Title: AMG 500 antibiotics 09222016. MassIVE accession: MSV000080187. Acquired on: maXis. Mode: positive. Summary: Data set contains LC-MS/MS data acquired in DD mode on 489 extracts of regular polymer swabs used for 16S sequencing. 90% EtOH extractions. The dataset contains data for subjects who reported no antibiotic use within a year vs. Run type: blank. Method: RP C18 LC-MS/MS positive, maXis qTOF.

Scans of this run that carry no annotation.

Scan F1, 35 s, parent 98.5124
Product m/z,int
78.9970,2
86.0078,5
87.0047,67
90.9492,5
95.0106,3
96.0097,100

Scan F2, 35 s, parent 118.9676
Product m/z,int
74.9524,44
76.9363,34
86.9419,39
90.9490,52
94.9323,16
102.9576,31
108.9515,16
116.9690,100
118.9697,63

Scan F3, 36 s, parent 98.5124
Product m/z,int
84.9612,6
86.0066,11
87.0045,42
88.9684,10
89.9630,5
90.9494,33
95.0099,7
96.0093,100

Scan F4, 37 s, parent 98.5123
Product m/z,int
77.9998,8
86.0043,6
87.0036,66
87.9963,8
88.0237,7
95.0134,9
96.0095,100

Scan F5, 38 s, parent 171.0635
Product m/z,int
84.9607,19
86.9443,8
102.9668,9
109.0982,7
120.9441,13
143.9691,13
143.9982,6
148.0182,6
149.9439,6
153.1280,6
155.9732,9
165.9497,3
168.9271,12
171.0647,100

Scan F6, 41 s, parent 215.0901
Product m/z,int
92.8995,3
95.0853,4
110.1070,4
147.8928,4
149.9399,9
151.9366,4
158.0851,4
163.0050,3
167.9546,4
168.9757,4
175.9862,3
190.9322,4
198.9421,4
215.0908,100

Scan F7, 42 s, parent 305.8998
Product m/z,int
155.9981,21
162.9799,22
180.8916,31
198.8990,23
199.1714,28
204.8620,24
208.8840,23
226.8946,23
253.8801,51
254.8634,21
254.8863,34
264.8708,35
276.9027,38
282.8856,100

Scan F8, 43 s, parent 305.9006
Product m/z,int
161.0638,33
191.8824,51
226.8776,40
232.9724,31
248.1085,36
249.0105,32
253.8827,86
254.8893,34
280.8854,46
281.8687,50
282.8848,100
283.8893,43
303.7976,32
304.1357,34

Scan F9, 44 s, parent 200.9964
Product m/z,int
74.9551,18
114.9762,42
116.9737,27
132.9664,21
146.9604,100
153.0065,21
155.9760,44
156.9891,24
158.9597,21
159.9704,20
176.9711,92
177.9753,31
178.9757,43
179.0300,17

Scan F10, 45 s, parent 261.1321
Product m/z,int
155.9784,5
165.0439,4
204.1596,6
204.9433,4
211.9557,5
215.0916,4
217.0086,4
219.0384,5
224.9239,4
233.0123,4
255.9305,4
256.8896,4
259.1112,12
261.1328,100

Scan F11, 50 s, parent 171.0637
Product m/z,int
84.9603,7
89.9652,6
107.0853,7
107.9592,12
125.9638,5
126.9467,8
129.9462,7
129.9653,9
130.0079,13
137.9679,11
142.9686,7
157.9757,8
168.0600,6
171.0636,100

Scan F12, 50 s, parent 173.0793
Product m/z,int
84.9586,10
90.9055,4
120.9844,5
126.9612,4
128.0219,5
131.9276,5
141.0154,4
143.9996,12
148.9762,12
149.9386,13
149.9616,8
166.9844,7
167.9490,7
173.0785,100
